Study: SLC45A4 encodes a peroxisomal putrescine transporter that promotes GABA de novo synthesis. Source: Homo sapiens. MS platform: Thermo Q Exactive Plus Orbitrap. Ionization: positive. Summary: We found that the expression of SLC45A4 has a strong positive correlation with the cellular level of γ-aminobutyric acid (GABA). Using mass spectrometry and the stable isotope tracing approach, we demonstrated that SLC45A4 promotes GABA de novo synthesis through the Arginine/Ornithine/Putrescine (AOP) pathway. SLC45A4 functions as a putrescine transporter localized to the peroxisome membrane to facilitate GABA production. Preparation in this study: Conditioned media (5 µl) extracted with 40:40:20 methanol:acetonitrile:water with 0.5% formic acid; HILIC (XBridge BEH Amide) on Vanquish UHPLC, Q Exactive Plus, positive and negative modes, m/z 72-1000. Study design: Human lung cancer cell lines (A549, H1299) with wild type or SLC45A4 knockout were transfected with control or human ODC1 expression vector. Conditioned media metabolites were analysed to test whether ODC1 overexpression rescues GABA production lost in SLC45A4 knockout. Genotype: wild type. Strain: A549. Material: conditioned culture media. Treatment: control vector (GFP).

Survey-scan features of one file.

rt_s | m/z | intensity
370 | 806.990 | 2.3e5
370 | 254.983 | 1.6e7
370 | 105.996 | 5.8e6
370 | 761.016 | 5.1e6
370 | 336.986 | 4.9e6
370 | 567.989 | 4.5e6
370 | 90.977 | 3.5e6
370 | 105.043 | 2.2e6
370 | 649.992 | 1.8e6
370 | 632.952 | 1.1e6
370 | 714.955 | 1.0e6
370 | 560.982 | 9.5e5
370 | 785.981 | 7.7e5
370 | 278.944 | 7.2e5
370 | 606.956 | 6.3e5
370 | 688.959 | 5.4e5
370 | 662.474 | 4.8e5
370 | 527.975 | 4.5e5
370 | 813.998 | 4.3e5
370 | 777.969 | 3.2e5
370 | 551.938 | 2.4e5
370 | 838.460 | 2.4e5
370 | 625.943 | 2.3e5
370 | 106.997 | 1.1e6
370 | 747.000 | 8.8e5
370 | 519.981 | 6.0e5
370 | 770.962 | 3.9e5
370 | 631.004 | 2.8e5
370 | 568.978 | 2.8e5
370 | 773.498 | 2.8e5
370 | 580.974 | 2.6e5
370 | 686.436 | 2.3e5
371 | 785.479 | 3.2e5
371 | 568.994 | 3.2e5
371 | 486.488 | 2.5e5
371 | 579.970 | 2.8e6
371 | 568.491 | 1.3e6
371 | 485.987 | 9.4e5
371 | 731.995 | 8.5e5
371 | 580.471 | 6.2e5
371 | 772.997 | 6.1e5
371 | 642.985 | 5.4e5
371 | 654.966 | 4.6e5
371 | 680.992 | 4.0e5
371 | 580.958 | 3.4e5
371 | 724.987 | 3.3e5
371 | 592.453 | 3.2e5
371 | 498.990 | 2.5e5
371 | 691.996 | 2.2e5
371 | 268.998 | 2.2e8
371 | 186.995 | 2.2e8
371 | 351.001 | 9.3e7
371 | 292.959 | 1.8e7
371 | 620.971 | 7.2e6
371 | 434.008 | 6.9e6
371 | 784.977 | 3.7e6
371 | 270.977 | 2.0e6
371 | 517.012 | 9.9e5
371 | 796.958 | 7.2e5
371 | 390.994 | 7.0e5
371 | 720.015 | 4.5e5
371 | 907.980 | 3.9e5
371 | 926.025 | 3.3e5
371 | 272.006 | 2.8e5
371 | 704.980 | 2.6e5
371 | 713.007 | 2.2e5
372 | 104.993 | 2.5e8
372 | 146.019 | 1.9e7
372 | 374.962 | 1.2e7
372 | 538.969 | 1.0e7
372 | 456.966 | 6.1e6
372 | 497.967 | 2.3e6
372 | 228.022 | 1.4e6
372 | 165.013 | 1.2e6
372 | 673.954 | 1.1e6
372 | 550.949 | 1.0e6
372 | 472.997 | 7.8e5
372 | 212.972 | 6.2e5
372 | 825.979 | 5.8e5
372 | 703.475 | 5.7e5
372 | 297.989 | 5.2e5
372 | 638.011 | 4.8e5
372 | 867.983 | 4.5e5
372 | 337.989 | 4.3e5
372 | 613.964 | 4.0e5
372 | 919.962 | 3.4e5
372 | 502.971 | 3.2e5
372 | 911.006 | 3.1e5
372 | 609.993 | 3.0e5
372 | 820.919 | 3.0e5
372 | 949.986 | 2.8e5
372 | 510.449 | 2.8e5
372 | 650.996 | 2.6e5
372 | 416.987 | 2.4e5
372 | 854.999 | 2.2e5
372 | 228.992 | 2.2e5
372 | 520.482 | 2.2e5
372 | 132.003 | 2.2e5
372 | 144.985 | 4.9e5
372 | 683.986 | 4.7e5
372 | 436.963 | 3.3e5
372 | 738.916 | 3.0e5
372 | 672.005 | 2.9e5
372 | 768.438 | 2.4e5
372 | 130.958 | 2.3e5
373 | 633.453 | 4.2e5
373 | 542.928 | 4.1e5
373 | 715.457 | 2.9e5
373 | 788.935 | 2.5e5
373 | 226.988 | 1.8e7
373 | 622.951 | 1.3e6
373 | 591.951 | 1.0e6
373 | 562.930 | 9.1e5
373 | 603.931 | 4.9e5
373 | 849.939 | 4.6e5
373 | 510.937 | 2.9e5
373 | 329.007 | 2.6e5
373 | 902.921 | 2.4e5
373 | 533.910 | 2.3e5
373 | 509.948 | 1.0e6
373 | 468.946 | 4.5e5
374 | 518.966 | 1.2e6
374 | 426.987 | 5.1e5
374 | 600.970 | 3.6e5
374 | 540.948 | 1.3e6
374 | 521.928 | 4.4e5
374 | 578.961 | 4.2e5
374 | 707.947 | 3.0e5
374 | 129.957 | 3.4e5
374 | 498.956 | 2.5e5
374 | 106.972 | 7.5e5
375 | 105.026 | 6.2e5
375 | 187.075 | 4.0e5
375 | 624.930 | 3.8e5
375 | 269.135 | 3.0e5
375 | 140.068 | 3.1e6
376 | 376.942 | 1.4e6
376 | 186.916 | 3.3e5
376 | 460.924 | 2.8e5
376 | 268.862 | 2.4e5
376 | 106.972 | 6.3e5
376 | 520.945 | 4.1e5
377 | 383.204 | 3.2e6
377 | 332.952 | 1.3e6
377 | 128.954 | 2.5e7
377 | 250.949 | 3.3e6
377 | 210.956 | 1.7e6
377 | 316.921 | 1.0e6
377 | 262.981 | 8.0e5
377 | 398.924 | 7.5e5
377 | 280.954 | 5.4e5
377 | 299.110 | 3.8e5
377 | 362.957 | 3.7e5
377 | 294.939 | 8.8e5
377 | 272.957 | 3.8e5
377 | 378.921 | 3.4e5
377 | 247.004 | 2.3e5
377 | 400.903 | 2.2e5
378 | 365.136 | 7.6e5
378 | 273.167 | 3.0e5
378 | 282.950 | 2.3e5
378 | 106.972 | 6.8e5
378 | 337.104 | 5.4e5
378 | 317.208 | 2.5e5
378 | 522.924 | 2.3e5
378 | 261.110 | 5.8e5
378 | 104.958 | 4.5e5
378 | 239.089 | 2.5e5
378 | 173.078 | 3.0e6
378 | 215.125 | 8.5e5
378 | 201.073 | 6.5e5
378 | 245.100 | 3.9e5
378 | 171.063 | 3.3e5
379 | 139.011 | 3.5e5
379 | 219.110 | 2.7e5
379 | 215.089 | 2.6e5
379 | 104.959 | 2.9e5
380 | 217.105 | 2.1e6
380 | 296.918 | 5.0e5
380 | 318.900 | 4.6e5
380 | 380.900 | 3.3e5
380 | 204.226 | 2.9e5
381 | 234.918 | 1.2e6
381 | 222.005 | 7.1e5
381 | 274.910 | 4.4e5
381 | 180.978 | 2.9e5
381 | 146.165 | 1.3e7
381 | 203.223 | 2.6e6
381 | 168.946 | 1.1e6
381 | 129.139 | 8.4e5
381 | 152.203 | 3.5e6
382 | 147.169 | 1.0e6
382 | 150.179 | 5.6e5
382 | 151.197 | 5.5e5
382 | 153.206 | 2.8e5
384 | 112.112 | 3.8e5
393 | 176.139 | 3.7e5
395 | 132.077 | 1.2e6
396 | 132.066 | 4.4e6
396 | 86.061 | 3.7e5
398 | 90.055 | 3.2e5
399 | 175.001 | 2.7e5
400 | 199.001 | 1.9e6
407 | 151.109 | 1.2e6
407 | 162.907 | 3.3e5
408 | 139.061 | 2.2e5
409 | 162.112 | 5.0e5
410 | 140.002 | 5.0e5
411 | 75.056 | 5.1e5
411 | 194.118 | 4.2e5
411 | 114.103 | 3.1e5
412 | 194.102 | 2.4e5
412 | 222.055 | 2.4e5
412 | 241.050 | 3.5e5
412 | 165.051 | 6.5e5
413 | 200.023 | 4.9e5
414 | 129.066 | 3.9e5
414 | 106.087 | 2.5e5
415 | 537.878 | 6.5e5
415 | 571.932 | 3.1e6
415 | 554.906 | 2.7e6
415 | 569.937 | 5.9e5
415 | 552.910 | 5.0e5
415 | 578.906 | 3.2e5
415 | 181.028 | 2.4e6
417 | 102.055 | 2.9e5
418 | 187.058 | 2.4e5
420 | 120.066 | 1.7e6
425 | 384.207 | 2.8e5
430 | 181.994 | 5.6e5
431 | 90.056 | 2.4e5
437 | 365.106 | 5.1e5
444 | 131.118 | 3.8e5
446 | 104.071 | 2.4e5
447 | 166.053 | 3.8e5
450 | 419.275 | 3.8e5
450 | 130.050 | 2.8e7
450 | 171.076 | 8.6e5
451 | 147.076 | 8.0e7
451 | 169.058 | 1.0e7
451 | 191.040 | 1.6e6
451 | 131.053 | 1.6e6
451 | 151.048 | 5.5e5
452 | 84.045 | 6.4e6
452 | 185.032 | 7.9e5
452 | 148.074 | 6.3e5
452 | 152.032 | 4.2e5
452 | 337.110 | 3.7e5
452 | 315.128 | 2.4e5
453 | 101.071 | 1.9e6
453 | 147.019 | 2.4e5
453 | 85.048 | 3.1e5
453 | 359.091 | 2.9e5
463 | 106.050 | 8.2e5
469 | 155.043 | 4.6e5
470 | 133.061 | 3.6e6
471 | 87.056 | 2.6e5
473 | 177.025 | 5.5e5
505 | 225.148 | 4.5e5
507 | 297.057 | 2.2e5
512 | 129.139 | 3.2e5
514 | 111.056 | 3.0e5
518 | 203.223 | 3.1e5
519 | 128.954 | 4.2e5
519 | 146.165 | 5.2e6
519 | 157.134 | 2.0e6
519 | 152.203 | 1.4e6
519 | 150.179 | 2.3e5
521 | 147.169 | 4.1e5
524 | 176.139 | 3.6e5
525 | 154.072 | 6.7e5
525 | 156.077 | 1.8e6
525 | 192.024 | 9.6e5
525 | 130.050 | 2.7e6
526 | 148.060 | 2.1e7
526 | 84.045 | 1.5e6
526 | 102.055 | 6.7e5
526 | 208.044 | 4.5e5
526 | 361.059 | 2.4e5
536 | 134.045 | 5.3e5
539 | 151.197 | 2.4e5
548 | 128.954 | 4.1e5
559 | 162.907 | 2.9e5
565 | 257.100 | 3.0e5
570 | 147.076 | 9.8e5
570 | 164.921 | 2.4e5
570 | 130.050 | 3.8e5
571 | 343.154 | 3.3e5
572 | 378.249 | 1.5e6
572 | 142.939 | 1.3e6
572 | 361.222 | 1.0e6
572 | 89.035 | 9.1e5
572 | 262.888 | 7.1e5
572 | 257.933 | 4.4e5
572 | 360.181 | 4.0e5
572 | 332.149 | 2.8e5
572 | 183.965 | 2.8e5
572 | 277.128 | 2.4e5
573 | 137.983 | 2.4e5
578 | 276.119 | 1.2e6
578 | 112.051 | 9.1e5
579 | 117.103 | 2.3e5
584 | 202.084 | 2.2e5
587 | 384.207 | 2.5e5
596 | 383.204 | 1.2e6
596 | 261.110 | 2.2e5
606 | 241.031 | 3.0e5
623 | 181.994 | 4.4e5
645 | 225.103 | 2.3e5
645 | 175.119 | 4.2e6
645 | 180.136 | 1.8e6
646 | 203.121 | 1.0e6
647 | 176.122 | 2.7e5
648 | 150.125 | 2.2e5
649 | 181.139 | 4.0e7
649 | 182.136 | 6.0e5
649 | 419.275 | 3.3e5
649 | 132.115 | 3.0e6
649 | 74.079 | 7.4e5
649 | 134.130 | 7.4e5
649 | 117.104 | 7.1e5
649 | 130.098 | 6.7e5
650 | 151.109 | 4.1e5
650 | 135.114 | 6.3e6
651 | 127.098 | 3.3e5
652 | 179.123 | 2.4e5
652 | 134.111 | 2.3e5
668 | 117.104 | 4.2e5
669 | 121.088 | 3.8e5
672 | 139.135 | 2.1e6
673 | 138.114 | 6.7e5
673 | 122.108 | 8.7e5
676 | 138.129 | 2.4e5
679 | 121.124 | 2.5e5
690 | 130.086 | 5.2e5
691 | 147.113 | 1.9e6
694 | 84.081 | 3.4e5
702 | 102.092 | 2.7e5
763 | 257.100 | 3.0e5
772 | 162.907 | 2.2e5
775 | 152.203 | 5.8e5
780 | 146.165 | 2.1e6
785 | 88.051 | 3.4e6
927 | 128.954 | 3.9e5
934 | 419.275 | 2.4e5
934 | 314.181 | 2.5e5
937 | 152.203 | 6.8e5
938 | 146.165 | 2.4e6
938 | 165.051 | 8.9e5
938 | 209.102 | 4.0e5
938 | 208.044 | 3.6e5
938 | 270.155 | 3.1e5
938 | 226.129 | 2.5e5
940 | 176.139 | 2.9e5
940 | 343.145 | 9.4e5
940 | 182.102 | 2.5e5
941 | 106.087 | 3.7e5
941 | 139.050 | 3.3e5
941 | 343.646 | 2.7e5
942 | 118.087 | 7.7e6
942 | 130.061 | 5.4e5
942 | 133.097 | 3.1e5
942 | 74.097 | 1.5e6
944 | 119.090 | 4.2e5
944 | 252.144 | 3.4e5
946 | 186.062 | 3.2e5
949 | 104.071 | 6.4e5
949 | 144.040 | 2.7e5
949 | 134.081 | 3.7e5
950 | 142.948 | 5.4e5
950 | 116.071 | 4.2e5
950 | 148.097 | 2.6e5
953 | 122.081 | 1.7e6
954 | 156.077 | 4.7e5
965 | 136.062 | 4.0e5
996 | 175.097 | 2.9e5
997 | 217.107 | 3.1e5
1001 | 156.040 | 4.6e5
1003 | 312.253 | 1.2e6
1005 | 146.980 | 2.5e5
1006 | 133.086 | 2.2e5
1008 | 340.248 | 4.9e5
1008 | 188.128 | 2.3e5
1008 | 132.102 | 2.7e5
1008 | 313.257 | 2.4e5
1009 | 131.070 | 2.5e5
1010 | 88.051 | 1.9e6
1010 | 300.202 | 7.7e5
1010 | 166.107 | 4.8e5
1012 | 123.055 | 2.7e5
1012 | 327.141 | 4.4e5
1013 | 144.982 | 5.5e5
1014 | 210.134 | 3.0e5
1016 | 87.045 | 3.7e5
1022 | 88.076 | 5.2e5
1028 | 89.060 | 3.2e5
1030 | 152.100 | 2.2e5
1032 | 151.097 | 3.1e6
1042 | 88.051 | 1.7e6
1050 | 245.150 | 2.8e5
